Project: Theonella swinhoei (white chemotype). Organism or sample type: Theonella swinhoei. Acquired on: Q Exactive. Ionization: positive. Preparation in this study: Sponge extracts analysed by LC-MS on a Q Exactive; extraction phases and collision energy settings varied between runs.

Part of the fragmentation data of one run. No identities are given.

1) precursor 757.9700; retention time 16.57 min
idx, Mass, Intensity
1, 642.379, 7
2, 603.534, 16
3, 500.305, 9
4, 484.360, 22
5, 483.358, 100
6, 483.295, 6
7, 482.296, 17
8, 367.207, 6
9, 366.202, 56
10, 350.178, 7
11, 349.183, 9
12, 348.192, 67
13, 282.181, 9
14, 263.198, 6
15, 224.171, 8
16, 224.128, 26
17, 223.169, 32
18, 197.117, 6

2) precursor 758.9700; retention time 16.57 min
idx, Mass, Intensity
1, 624.370, 7
2, 604.530, 9
3, 603.533, 11
4, 598.357, 10
5, 563.364, 8
6, 528.388, 6
7, 527.382, 25
8, 500.306, 11
9, 484.360, 43
10, 483.358, 100
11, 370.275, 7
12, 367.204, 10
13, 366.202, 68
14, 349.176, 30
15, 348.192, 67
16, 282.180, 10
17, 224.128, 35
18, 223.168, 11

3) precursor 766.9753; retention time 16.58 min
idx, Mass, Intensity
1, 624.371, 11
2, 598.357, 12
3, 595.380, 12
4, 527.383, 16
5, 500.305, 17
6, 484.361, 37
7, 483.357, 100
8, 482.296, 17
9, 388.182, 16
10, 370.274, 10
11, 367.204, 16
12, 366.202, 60
13, 349.170, 30
14, 348.191, 61
15, 314.086, 33
16, 300.190, 13
17, 282.180, 10
18, 224.127, 31

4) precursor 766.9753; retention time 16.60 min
idx, Mass, Intensity
1, 765.468, 7
2, 576.501, 14
3, 527.381, 15
4, 500.306, 17
5, 484.360, 43
6, 483.358, 100
7, 483.295, 7
8, 482.298, 14
9, 370.273, 7
10, 367.205, 15
11, 366.201, 66
12, 349.170, 28
13, 348.191, 47
14, 314.086, 32
15, 300.189, 6
16, 282.181, 7
17, 224.127, 32
18, 223.168, 7

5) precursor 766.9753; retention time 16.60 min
idx, Mass, Intensity
1, 642.375, 8
2, 595.383, 9
3, 576.505, 19
4, 527.382, 11
5, 500.308, 18
6, 484.360, 31
7, 483.357, 100
8, 482.297, 8
9, 388.183, 8
10, 370.275, 7
11, 367.203, 6
12, 366.201, 61
13, 349.176, 26
14, 348.191, 61
15, 314.085, 48
16, 282.181, 8
17, 263.199, 6
18, 224.128, 32

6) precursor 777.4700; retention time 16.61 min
idx, Mass, Intensity
1, 777.473, 100
2, 734.568, 4
3, 733.560, 7
4, 618.404, 4
5, 617.401, 21
6, 573.859, 2
7, 534.548, 2
8, 528.311, 2
9, 484.360, 3
10, 483.356, 9
11, 388.239, 2
12, 388.186, 3
13, 366.199, 2
14, 349.175, 2
15, 348.191, 2
16, 290.942, 2
17, 223.168, 2
18, 183.137, 2

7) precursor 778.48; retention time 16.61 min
idx, Mass, Intensity
1, 778.478, 100
2, 743.425, 4
3, 734.563, 6
4, 733.569, 13
5, 727.431, 8
6, 648.275, 4
7, 618.404, 8
8, 617.405, 23
9, 328.127, 3
10, 223.169, 5
11, 183.137, 3
12, 152.031, 2
13, 136.026, 2

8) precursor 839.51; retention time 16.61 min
idx, Mass, Intensity
1, 839.511, 100
2, 679.441, 17
3, 476.298, 23
4, 125.936, 2

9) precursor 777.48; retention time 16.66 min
idx, Mass, Intensity
1, 777.477, 100
2, 743.420, 6
3, 739.772, 5
4, 734.566, 8
5, 733.561, 21
6, 712.299, 5
7, 618.403, 5
8, 617.400, 16
9, 223.169, 6
10, 209.887, 3
11, 187.796, 3

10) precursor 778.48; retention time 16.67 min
idx, Mass, Intensity
1, 778.469, 100
2, 762.178, 17
3, 743.430, 12
4, 734.569, 12
5, 733.562, 35
6, 617.405, 14
7, 282.186, 10
8, 183.138, 7
9, 165.987, 6

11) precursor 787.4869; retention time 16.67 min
idx, Mass, Intensity
1, 532.868, 11
2, 532.374, 9
3, 528.979, 10
4, 223.169, 10
5, 209.117, 9
6, 185.037, 100
7, 183.138, 8
8, 111.001, 5

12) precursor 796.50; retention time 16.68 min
idx, Mass, Intensity
1, 545.149, 8
2, 354.182, 6
3, 185.037, 100
4, 183.138, 8
5, 121.101, 5
6, 111.001, 9

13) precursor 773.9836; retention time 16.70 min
idx, Mass, Intensity
1, 642.387, 4
2, 624.368, 8
3, 598.347, 8
4, 545.395, 13
5, 502.373, 36
6, 501.368, 100
7, 500.308, 15
8, 483.360, 5
9, 482.297, 16
10, 456.282, 8
11, 381.218, 15
12, 380.217, 54
13, 363.188, 23
14, 362.207, 50
15, 300.191, 8
16, 282.181, 9
17, 238.143, 31
18, 223.169, 8

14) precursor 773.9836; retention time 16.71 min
idx, Mass, Intensity
1, 642.380, 8
2, 625.372, 9
3, 624.370, 8
4, 545.397, 16
5, 527.382, 5
6, 503.376, 8
7, 502.371, 37
8, 501.369, 100
9, 500.308, 19
10, 482.297, 11
11, 402.199, 10
12, 381.220, 9
13, 380.218, 48
14, 364.192, 7
15, 363.189, 22
16, 362.207, 42
17, 282.180, 11
18, 238.143, 35

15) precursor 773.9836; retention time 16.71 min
idx, Mass, Intensity
1, 624.368, 9
2, 598.356, 5
3, 546.395, 5
4, 545.394, 14
5, 503.373, 5
6, 502.370, 42
7, 501.368, 100
8, 500.307, 17
9, 482.295, 17
10, 456.281, 5
11, 402.198, 18
12, 381.221, 12
13, 380.217, 44
14, 363.188, 22
15, 362.206, 47
16, 282.180, 8
17, 239.146, 5
18, 238.143, 34

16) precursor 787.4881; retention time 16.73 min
idx, Mass, Intensity
1, 735.440, 73
2, 734.940, 82
3, 734.440, 100
4, 713.654, 11
5, 712.921, 22
6, 712.427, 67
7, 672.899, 12
8, 636.542, 11
9, 549.463, 11
10, 522.912, 10
11, 300.838, 8
12, 228.824, 9
13, 185.038, 20
14, 184.072, 8
15, 183.138, 12
16, 130.105, 6

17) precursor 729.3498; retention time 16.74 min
idx, Mass, Intensity
1, 685.479, 6
2, 684.474, 8
3, 173.081, 16
4, 116.079, 8
5, 115.075, 100
6, 104.071, 18

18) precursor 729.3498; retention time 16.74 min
idx, Mass, Intensity
1, 685.470, 6
2, 684.474, 8
3, 173.081, 17
4, 116.079, 6
5, 115.075, 100
6, 104.071, 17

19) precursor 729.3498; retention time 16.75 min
idx, Mass, Intensity
1, 701.756, 3
2, 686.471, 3
3, 685.478, 4
4, 684.476, 4
5, 591.536, 10
6, 469.709, 2
7, 409.037, 3
8, 363.211, 3
9, 286.723, 2
10, 223.170, 4
11, 183.137, 3
12, 173.081, 17
13, 116.078, 5
14, 115.075, 100
15, 109.102, 3
16, 104.071, 17

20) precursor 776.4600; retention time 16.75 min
idx, Mass, Intensity
1, 743.421, 8
2, 733.561, 9
3, 617.405, 21
4, 545.395, 21
5, 527.381, 8
6, 503.375, 22
7, 502.371, 75
8, 501.368, 100
9, 501.303, 8
10, 500.304, 8
11, 403.204, 7
12, 402.199, 66
13, 381.220, 26
14, 380.216, 54
15, 363.197, 24
16, 362.206, 51
17, 238.142, 36
18, 223.169, 9

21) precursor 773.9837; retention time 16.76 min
idx, Mass, Intensity
1, 624.371, 12
2, 598.352, 10
3, 546.397, 7
4, 545.395, 17
5, 527.383, 7
6, 503.373, 7
7, 502.372, 35
8, 501.368, 100
9, 500.308, 16
10, 482.295, 16
11, 381.219, 11
12, 380.216, 52
13, 363.193, 19
14, 362.207, 50
15, 300.191, 7
16, 282.181, 11
17, 238.143, 29
18, 223.169, 6

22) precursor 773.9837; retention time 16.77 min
idx, Mass, Intensity
1, 642.378, 8
2, 624.373, 8
3, 613.392, 6
4, 598.356, 6
5, 545.391, 11
6, 503.372, 7
7, 502.372, 40
8, 501.368, 100
9, 500.307, 19
10, 482.297, 11
11, 402.200, 18
12, 381.220, 13
13, 380.217, 49
14, 363.187, 27
15, 362.206, 40
16, 282.180, 9
17, 256.164, 4
18, 238.143, 27

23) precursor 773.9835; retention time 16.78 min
idx, Mass, Intensity
1, 743.417, 31
2, 734.566, 36
3, 733.561, 31
4, 687.479, 26
5, 617.400, 100
6, 473.698, 24
7, 402.200, 38
8, 369.109, 18
9, 359.739, 20
10, 282.328, 21
11, 262.285, 15
12, 223.170, 26
13, 218.872, 19
14, 183.137, 14
15, 181.817, 15
16, 171.188, 13
17, 108.880, 13

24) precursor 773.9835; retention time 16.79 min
idx, Mass, Intensity
1, 733.562, 56
2, 667.050, 34
3, 617.398, 100
4, 502.371, 35
5, 467.420, 34
6, 402.198, 36
7, 363.216, 27
8, 287.327, 25
9, 238.144, 26
10, 129.889, 17
11, 121.148, 14
12, 119.920, 15
13, 109.101, 15

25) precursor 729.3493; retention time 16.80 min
idx, Mass, Intensity
1, 686.472, 13
2, 685.477, 24
3, 684.473, 42
4, 557.044, 4
5, 388.357, 4
6, 369.180, 5
7, 363.213, 100
8, 296.194, 5
9, 278.185, 4
10, 223.170, 4
11, 115.075, 20

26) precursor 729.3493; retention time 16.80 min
idx, Mass, Intensity
1, 685.478, 20
2, 684.479, 28
3, 549.354, 3
4, 529.103, 4
5, 391.245, 6
6, 391.155, 5
7, 388.357, 4
8, 388.247, 5
9, 363.213, 100
10, 338.304, 3
11, 223.169, 4
12, 218.048, 3
13, 183.139, 5
14, 115.076, 13

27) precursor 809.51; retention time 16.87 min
idx, Mass, Intensity
1, 809.501, 48
2, 779.052, 8
3, 767.526, 11
4, 766.522, 56
5, 765.515, 100
6, 752.355, 7
7, 713.386, 9
8, 680.220, 6
9, 318.234, 7
10, 303.019, 6
11, 301.289, 5
12, 165.056, 5
13, 145.096, 4

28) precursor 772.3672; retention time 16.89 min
idx, Mass, Intensity
1, 624.368, 8
2, 595.384, 7
3, 527.382, 13
4, 500.308, 9
5, 484.361, 30
6, 483.358, 100
7, 482.299, 12
8, 380.218, 52
9, 363.189, 7
10, 362.206, 51
11, 346.060, 7
12, 340.870, 6
13, 337.016, 6
14, 282.114, 40
15, 238.143, 27
16, 173.081, 10
17, 124.087, 6
18, 115.075, 88

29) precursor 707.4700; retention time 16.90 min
idx, Mass, Intensity
1, 707.470, 100
2, 349.423, 3
3, 223.169, 4
4, 218.984, 3
5, 145.101, 3

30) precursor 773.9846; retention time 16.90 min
idx, Mass, Intensity
1, 642.385, 7
2, 624.374, 8
3, 527.382, 9
4, 500.310, 15
5, 485.360, 5
6, 484.361, 34
7, 483.358, 100
8, 482.295, 8
9, 381.221, 18
10, 380.217, 71
11, 364.192, 5
12, 363.189, 29
13, 362.206, 51
14, 300.191, 5
15, 282.181, 15
16, 282.114, 24
17, 238.144, 28
18, 115.075, 23
